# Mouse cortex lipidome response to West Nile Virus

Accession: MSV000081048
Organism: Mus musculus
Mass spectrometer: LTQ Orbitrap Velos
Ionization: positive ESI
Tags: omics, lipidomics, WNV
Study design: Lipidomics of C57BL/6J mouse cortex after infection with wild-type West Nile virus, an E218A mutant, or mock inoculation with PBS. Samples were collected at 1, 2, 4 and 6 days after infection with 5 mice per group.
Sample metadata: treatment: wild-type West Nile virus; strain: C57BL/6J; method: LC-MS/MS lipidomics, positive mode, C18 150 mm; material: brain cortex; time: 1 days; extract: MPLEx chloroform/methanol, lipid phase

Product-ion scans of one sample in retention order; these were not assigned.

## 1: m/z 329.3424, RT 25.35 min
<MZ>205.8034 250.9486 252.9660 254.0342 255.1392 269.1776 283.3300 285.9137 292.9958 311.2537 319.0880</MZ>
<abundance>47 357 999 128 298 66 160 59 116 754 91</abundance>

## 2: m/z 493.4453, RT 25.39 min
<MZ>139.9766 142.1564 177.0477 283.1522 321.3097 330.0807 353.3642 357.4213 409.3117 419.0837 432.4629 433.5284 435.4647 449.2885 451.3597 461.2258 465.3606 466.7535 475.4645</MZ>
<abundance>39 40 27 42 53 23 26 39 24 28 23 26 999 25 27 29 44 24 192</abundance>

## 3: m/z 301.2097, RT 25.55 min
<MZ>94.1076 106.9035 121.1022 133.0998 133.9054 159.1171 161.2061 191.0475 240.2311 301.2117</MZ>
<abundance>42 56 50 58 42 47 42 62 201 999</abundance>

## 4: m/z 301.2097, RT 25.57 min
<MZ>121.1510 123.0482 136.1309 171.0927 173.0861 177.1257 185.0679 189.1843 191.0408 199.1003 211.2696 217.2289 227.2311 240.2754 240.8809 243.1147 256.0275 257.1394 283.2489 284.1369 284.9416</MZ>
<abundance>223 171 78 119 107 125 84 70 300 137 106 105 134 323 71 221 78 125 999 348 152</abundance>

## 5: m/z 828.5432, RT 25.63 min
<MZ>184.0473 687.5283 710.4501 727.4355 741.4740 769.3823 792.5220 810.5070 811.4498</MZ>
<abundance>102 44 32 21 91 52 381 999 42</abundance>

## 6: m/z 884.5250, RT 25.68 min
<MZ>341.3193 465.3307 526.2609 588.3982 599.3389 600.4133 616.3384 624.4725 663.4779 681.4934 698.5115 699.5791 717.6580 725.7979 743.6351 761.5518 779.5537 786.4305 797.4778 798.6278 799.5000 825.4714 826.5692 841.4631 848.5037 852.4858 866.4824 867.3334</MZ>
<abundance>30 32 26 24 28 67 23 34 56 82 28 348 57 34 62 58 30 45 999 73 25 140 33 95 152 38 952 37</abundance>

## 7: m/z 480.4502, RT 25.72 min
<MZ>189.0045 287.0371 292.9446 313.2965 317.2072 323.3327 327.3983 339.3275 340.4096 348.3542 352.3958 369.1247 404.1272 405.3601 408.2939 417.3388 420.3255 422.2382 423.0167 424.1558 425.2975 435.4234 438.3977 448.5288 449.3000 462.3529 463.4352 471.8232</MZ>
<abundance>95 64 79 121 112 64 76 263 120 81 62 76 136 70 149 236 185 142 104 85 68 920 124 128 130 999 682 90</abundance>

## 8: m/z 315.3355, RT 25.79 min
<MZ>135.0133 159.1774 175.2108 177.0385 183.1929 185.1844 187.1791 189.1062 197.0909 199.1588 205.2335 207.1428 218.0309 226.1724 227.2727 231.1164 241.2505 251.9878 255.1393 257.1212 269.3304 270.2539 271.2483 287.2758 297.1852 298.1385 298.9776 306.1997</MZ>
<abundance>107 118 112 68 73 96 317 58 58 68 232 160 110 136 53 75 85 68 87 344 422 112 119 162 999 304 102 153</abundance>

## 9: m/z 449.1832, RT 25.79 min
<MZ>117.0098 147.0202 165.0308 197.0568 243.0177 294.3150 295.3185</MZ>
<abundance>109 51 38 32 96 999 418</abundance>

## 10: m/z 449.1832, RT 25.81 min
<MZ>146.9485 164.9911 242.9544 295.2705 393.1071 417.1021 431.4364</MZ>
<abundance>70 30 999 238 66 266 33</abundance>

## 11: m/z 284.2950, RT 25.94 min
<MZ>138.1027 143.1473 150.0606 156.1533 164.1992 166.1875 171.1667 178.1237 185.1936 186.2169 199.1868 200.1628 213.1871 228.1906 247.2371 248.2342 249.2065 266.2451 267.2377 284.2910</MZ>
<abundance>24 27 29 26 29 26 33 36 27 25 31 25 36 26 73 388 507 652 999 301</abundance>

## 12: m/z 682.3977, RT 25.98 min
<MZ>353.1873 525.2164 581.2786 637.3409</MZ>
<abundance>280 66 476 999</abundance>

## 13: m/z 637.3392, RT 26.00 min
<MZ>165.0310 229.0984 239.0829 241.0622 297.1248 353.1873 469.1549 525.2188 581.2802 637.3419</MZ>
<abundance>151 26 25 77 129 999 23 275 975 882</abundance>

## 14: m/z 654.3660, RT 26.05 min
<MZ>216.2187 314.3046 332.2331 341.3382 342.0258 360.2097 369.2814 376.4457 384.4370 388.2433 398.2375 468.7145 482.4954 508.1719 521.6646 555.4994 556.5604 569.4478 571.0667 580.2653 582.3643 584.3958 593.6246 599.0333 611.7867 626.3738 633.2578 637.5308</MZ>
<abundance>290 308 356 486 627 279 186 257 299 352 403 332 227 283 285 392 443 999 285 243 434 607 182 182 495 306 274 494</abundance>

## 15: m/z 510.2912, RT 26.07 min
<MZ>167.9792 449.2390 467.2494 510.2914</MZ>
<abundance>475 999 34 618</abundance>

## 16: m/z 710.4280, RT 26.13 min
<MZ>121.0642 171.1161 189.1269 353.1869 525.2170 569.4178 581.2766 637.3399 710.4316</MZ>
<abundance>25 35 54 205 47 121 426 999 98</abundance>

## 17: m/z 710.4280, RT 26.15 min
<MZ>569.1896 612.5576 637.3499 638.0288 652.3325 692.7026</MZ>
<abundance>37 31 999 36 32 36</abundance>

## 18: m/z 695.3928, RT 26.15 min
<MZ>115.0761 117.0903 133.0857 138.1350 168.0419 175.1329 184.0729 219.2407 284.1635 289.1413 353.1878 402.2482 435.7899 456.1701 473.3773 490.7820 497.9015 522.9422 525.2111 581.2771 596.4200 637.3406 676.4715</MZ>
<abundance>31 59 65 28 30 29 121 22 38 34 190 25 24 39 25 23 21 21 50 366 35 999 27</abundance>

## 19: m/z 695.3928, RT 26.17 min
<MZ>239.0831 277.0545 288.9808 307.2639 332.2293 355.3145 361.7344 410.2790 438.2615 439.2627 473.1247 478.7629 493.5096 506.2907 508.7511 528.5303 546.5946 566.2694 572.4105 582.4514 596.4915 597.5270 600.5605 627.3681 637.4282 650.0063 676.7635 677.5807</MZ>
<abundance>67 69 116 107 100 120 131 74 119 61 62 107 96 123 152 117 115 105 113 90 267 192 127 112 999 111 148 151</abundance>

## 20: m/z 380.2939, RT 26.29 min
<MZ>212.0515 268.1059 268.8129 321.2485 324.1809 325.0288 362.2830 363.1355 380.2974</MZ>
<abundance>44 737 33 27 539 18 19 36 999</abundance>

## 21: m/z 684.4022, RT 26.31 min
<MZ>267.0949 281.0727 331.3620 341.0331 344.1091 355.0842 398.2882 418.3632 429.0043 539.1597 543.4703 544.9560 545.9623 585.3635 597.2228 598.2472 599.4595 623.5690 625.2946 628.2006 630.0172 638.3773 639.3387 639.9404 652.5525 665.6034 666.5042 675.6267</MZ>
<abundance>29 31 24 54 36 48 34 38 402 40 750 64 24 29 49 25 26 67 27 75 30 93 999 84 71 40 164 42</abundance>

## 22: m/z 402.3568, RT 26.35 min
<MZ>156.1200 174.1628 175.0851 269.2388 283.3091 311.3328 357.0690 384.3797 385.3973 402.3605</MZ>
<abundance>103 670 24 999 63 67 32 219 36 821</abundance>

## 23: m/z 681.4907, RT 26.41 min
<MZ>177.0794 265.1401 267.1443 341.3223 353.1889 355.8235 377.1556 377.8580 397.2424 399.9013 449.6518 493.7059 531.5676 546.8656 584.5323 587.2263 623.4919 628.9073 638.3817 649.4272 651.0352 663.4586 664.4512 672.9279 673.7084</MZ>
<abundance>34 39 23 98 23 56 141 21 21 43 27 26 35 155 20 25 43 45 40 30 116 138 35 999 28</abundance>

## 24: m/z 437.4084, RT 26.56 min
<MZ>154.0340 171.0575 322.9507 324.9692 419.2758 420.3542</MZ>
<abundance>547 999 38 51 99 289</abundance>

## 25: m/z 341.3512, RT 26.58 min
<MZ>97.1117 123.1332 125.1049 137.0754 169.1451 183.0840 191.2190 211.1024 212.8069 223.1713 239.1623 249.2173 251.0830 253.2744 256.2440 265.1547 269.1611 271.2155 283.2176 285.2478 293.2727 295.1825 296.2477 305.1348 323.2479 324.2731 326.0188 337.1933</MZ>
<abundance>67 120 68 220 173 93 98 73 89 94 72 129 106 78 113 144 138 111 236 483 70 263 241 126 999 321 110 70</abundance>

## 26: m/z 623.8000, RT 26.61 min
<MZ>183.0841 185.0647 227.0960 283.1857 301.2031 307.1805 313.2955 339.1955 341.1294 367.4291 384.0584 408.3048 441.4998 443.2325 450.3839 457.5345 470.4683 493.4392 508.8954 509.8801 539.2036 549.2846 557.4409 565.4627 567.3027 591.3795 605.4227 606.2960</MZ>
<abundance>236 485 291 242 227 217 342 494 896 373 216 520 350 999 414 213 196 254 375 262 277 372 284 357 380 300 566 223</abundance>

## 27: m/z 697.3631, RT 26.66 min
<MZ>117.0907 120.9656 315.8959 462.4156 525.1775 556.4016 577.5178 581.2451 599.4981 637.3029 638.3032 653.3724</MZ>
<abundance>41 97 22 22 37 41 299 46 328 999 33 35</abundance>

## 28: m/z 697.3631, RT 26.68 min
<MZ>226.1069 301.2015 386.7203 413.2250 415.4614 430.2693 433.1757 528.5155 542.5739 555.4232 556.5153 573.4974 577.4820 582.1134 598.5602 599.5483 608.4755 612.3459 619.9764 624.2241 634.4049 637.3036 639.2150 654.4931 673.8975 675.4581 678.4111 679.5723</MZ>
<abundance>65 58 71 72 72 170 108 60 59 110 117 134 288 80 192 999 60 78 93 70 100 758 73 66 78 83 113 227</abundance>

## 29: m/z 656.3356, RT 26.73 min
<MZ>173.0850 213.0732 215.0022 228.1985 259.1905 297.2063 313.0960 343.2438 372.3219 388.0222 390.1407 413.0309 507.5202 514.2883 515.4172 549.1967 556.4811 558.3477 569.1953 570.2518 582.3440 584.6113 594.2054 597.5270 599.3703 600.3575 613.3161 639.9630</MZ>
<abundance>143 106 172 216 156 317 199 173 325 130 265 119 184 115 147 134 225 119 132 197 139 174 200 178 295 312 999 385</abundance>

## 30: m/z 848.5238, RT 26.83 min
<MZ>95.0852 103.8535 126.1504 137.0576 140.9639 157.8968 158.0342 163.0751 171.1186 175.0744 177.0936 184.0729 187.0141 187.0766 218.0184 231.0952 267.2668 276.2589 341.3036 395.3161 523.3653 524.0288 533.3792 563.3917 632.5664 750.5306</MZ>
<abundance>63 34 36 39 40 44 39 153 35 71 46 999 41 45 50 50 51 40 597 112 38 34 115 210 39 50</abundance>

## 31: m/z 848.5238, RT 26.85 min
<MZ>341.3108 533.4204 545.3698 563.4982 571.4749 577.5514 656.3564 663.6257 668.3854 674.4149 682.4044 686.5332 689.5927 694.5612 704.2655 706.7463 707.6620 712.4446 718.3412 750.6124 761.5907 786.0529 789.5715 805.5291 812.8555 830.5120 831.5343 848.5297</MZ>
<abundance>105 208 64 67 218 76 144 499 86 146 117 111 88 128 126 103 493 61 67 130 129 69 64 185 58 999 87 417</abundance>

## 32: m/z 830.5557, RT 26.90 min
<MZ>183.9974 311.2320 341.3226 478.3478 496.3653 660.5632 671.5795 672.5295 674.5183 689.5238 690.5494 743.5006 787.5884 794.5510 812.5515 813.5842</MZ>
<abundance>191 23 24 106 63 24 30 59 129 140 207 49 22 340 999 58</abundance>

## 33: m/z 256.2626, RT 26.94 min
<MZ>74.0336 116.1090 125.1679 142.8710 144.1718 156.9396 163.0992 170.1121 185.1814 186.2313 196.1189 200.2563 219.2440 221.2336 238.1450 239.2270</MZ>
<abundance>66 458 38 50 42 36 72 39 75 50 255 57 127 42 999 822</abundance>

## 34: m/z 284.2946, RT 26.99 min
<MZ>128.0544 138.1387 143.0847 150.1924 164.1976 171.1986 178.1496 185.2283 199.2182 227.2423 247.2534 248.2300 249.2283 265.2516 266.2581 267.2479</MZ>
<abundance>21 21 25 35 29 28 29 24 24 23 41 530 258 40 999 534</abundance>

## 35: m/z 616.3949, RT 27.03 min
<MZ>225.0223 312.3735 318.2538 346.1022 392.2640 464.8572 479.3492 518.4461 530.9482 533.1293 557.7004 559.2789 560.4003 573.4653 589.1865 598.5870 607.4933</MZ>
<abundance>22 46 23 26 999 43 38 23 21 25 57 34 30 44 30 136 225</abundance>

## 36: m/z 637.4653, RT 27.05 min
<MZ>97.1009 102.0673 111.1165 117.0907 131.0696 133.0855 175.0962 177.1115 221.1378 337.0218 393.0852 449.1474 525.1786 581.2402 637.4667</MZ>
<abundance>39 35 26 82 34 582 26 193 47 24 131 41 229 999 37</abundance>

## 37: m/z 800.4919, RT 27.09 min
<MZ>124.0754 142.8569 181.9369 184.0728 204.0561 217.7567 221.0832 239.1709 296.0901 314.8813 341.3034 395.3118 407.2827 418.2356 562.3484 659.4094 667.8420 678.2277 739.3829 743.5417 762.6813 782.4328</MZ>
<abundance>188 45 46 999 104 51 558 39 53 49 196 181 52 51 189 235 51 64 422 47 64 83</abundance>

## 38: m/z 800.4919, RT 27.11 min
<MZ>184.1928 204.0534 221.0251 239.1568 437.4043 562.3455 641.3723 659.6276 677.0936 677.7141 686.5397 699.3169 713.5492 727.2815 741.4659 742.6119 757.4330 764.5352 782.5686 783.5867</MZ>
<abundance>21 23 21 52 59 430 22 95 34 22 29 30 41 24 64 21 70 58 999 68</abundance>

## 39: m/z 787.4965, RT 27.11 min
<MZ>110.0596 116.0610 184.0728 204.0570 205.0605 219.1747 220.1747 221.0832 222.0866 227.1321 282.0725 286.7822 287.0954 311.2933 312.2968 341.3040 342.3080 364.2262 491.8979 498.5863 549.3401 574.7061 613.4786 628.3934 631.9149 646.3986 726.3712 758.0607</MZ>
<abundance>220 57 543 215 116 98 55 999 376 59 73 61 94 242 270 254 280 52 61 73 108 54 64 74 57 309 526 71</abundance>

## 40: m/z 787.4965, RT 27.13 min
<MZ>168.9886 204.0897 221.0461 222.1398 239.0528 311.2956 312.2219 367.0534 416.8695 423.3344 503.2264 521.0660 524.2560 531.3283 548.3833 549.3249 569.7976 605.6783 646.4746 664.5515 689.4838 728.5660 742.4622 744.4274 751.4620 752.5460 769.4951 770.4962</MZ>
<abundance>25 25 175 50 59 55 56 45 25 27 37 132 68 34 253 633 26 30 261 32 44 77 59 162 42 47 999 391</abundance>

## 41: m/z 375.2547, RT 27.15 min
<MZ>170.0414 172.1989 206.0654 236.2456 292.1048 319.1290 357.3014 358.2215</MZ>
<abundance>119 28 289 31 476 22 24 999</abundance>

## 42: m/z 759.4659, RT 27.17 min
<MZ>217.0891 219.0518 281.0193 282.0131 429.0276 430.2059 468.2317 503.1270 504.1758 523.4344 524.2408 564.3411 573.6547 574.3724 605.6080 618.5732 629.4247 630.3223 661.5631 685.7052 686.3679 696.4567 699.4471 700.3562 701.5350 716.4912 741.4214 742.4376</MZ>
<abundance>120 253 89 72 37 49 289 57 95 50 999 56 27 51 115 70 139 658 34 72 223 39 36 30 48 34 236 131</abundance>

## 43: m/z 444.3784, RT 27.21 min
<MZ>147.0705 179.1130 188.0885 199.0798 215.8992 233.1010 251.1643 255.1002 266.1197 302.0184 306.3818 324.3746 327.1621 339.1590 342.1675 344.0555 359.0182 369.3079 371.3353 378.1776 381.2517 381.9706 384.3499 387.8346 399.2569 402.4404 426.1788 427.2354</MZ>
<abundance>77 156 144 174 125 112 96 82 142 182 162 87 104 214 94 94 94 197 99 127 130 104 205 464 999 104 936 838</abundance>

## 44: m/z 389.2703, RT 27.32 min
<MZ>170.0171 186.1265 205.9828 250.2227 306.1732 372.2452</MZ>
<abundance>97 39 247 44 492 999</abundance>

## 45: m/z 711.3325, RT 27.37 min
<MZ>244.9145 264.3268 267.2379 291.9794 341.2758 374.1935 383.3148 440.0643 449.0570 465.3488 509.7264 522.8908 530.7427 541.3495 559.3827 591.0037 591.6763 597.6508 613.6957 626.2507 637.3314 647.4238 669.4381 672.2745 674.6943 675.5376 692.5000 693.4258</MZ>
<abundance>114 139 142 115 226 142 133 124 117 290 175 147 295 114 143 308 651 227 626 180 175 148 124 278 196 372 999 595</abundance>

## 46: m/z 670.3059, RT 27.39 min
<MZ>184.0872 187.1420 199.0673 244.0536 347.3417 365.8129 370.2383 386.0804 428.9272 464.0893 469.5158 502.4352 529.7247 539.5297 547.5991 564.6789 572.4879 585.2156 609.5261 610.3194 611.8105 614.4398 624.3556 626.1215 627.3006 651.4685 652.3911 654.4550</MZ>
<abundance>308 179 303 184 215 258 126 139 389 229 205 138 211 159 316 148 432 164 334 263 696 194 241 412 548 454 999 205</abundance>

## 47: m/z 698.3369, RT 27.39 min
<MZ>120.9663 128.9524 184.0739 218.1167 329.0960 330.0999 330.9471 372.1219 409.0624 525.7336 541.1567 542.1586 558.4152 578.5124 579.5319 597.2169 598.2215 603.1826 638.3812 653.2778 654.2836 680.6638</MZ>
<abundance>38 29 32 26 57 32 20 26 38 21 112 313 55 35 68 198 999 21 70 68 887 23</abundance>

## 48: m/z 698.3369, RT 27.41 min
<MZ>361.2882 387.3073 403.4524 461.3072 517.2599 524.3575 528.5094 541.2982 558.2701 563.4771 569.6088 576.5361 578.3774 598.3896 600.5465 601.6332 612.4382 635.5893 636.4111 639.4120 641.6057 643.1287 654.3508 655.2787 656.4877 680.5541 681.4839 690.4503</MZ>
<abundance>84 69 70 80 64 57 94 71 218 68 77 86 76 69 468 382 107 77 77 138 103 72 999 58 258 76 781 124</abundance>

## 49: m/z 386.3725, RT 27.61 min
<MZ>91.9189 128.9543 174.9889 191.0699 197.8062 225.0049 225.0954 246.8309 280.0995</MZ>
<abundance>903 887 745 786 773 999 852 960 771</abundance>

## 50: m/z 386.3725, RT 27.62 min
<MZ>83.0985 93.0093 187.2247 188.2102 204.2018 214.1004 223.1177 228.2178 238.1154 255.1158 256.0375 283.3200 284.3101 312.2576 316.1850 323.2485 325.3408 326.4030 328.3243 330.2975 341.2423 342.1385 343.3154 350.4177 351.2895 354.3466 368.3430 369.2088</MZ>
<abundance>81 44 100 66 51 60 97 68 48 127 44 120 149 196 68 271 136 165 193 145 999 94 89 56 100 45 892 914</abundance>

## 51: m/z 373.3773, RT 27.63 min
<MZ>98.1299 111.0434 128.9522 135.1156 187.0959 322.1953 357.1359 371.2713</MZ>
<abundance>118 298 329 132 861 125 999 245</abundance>
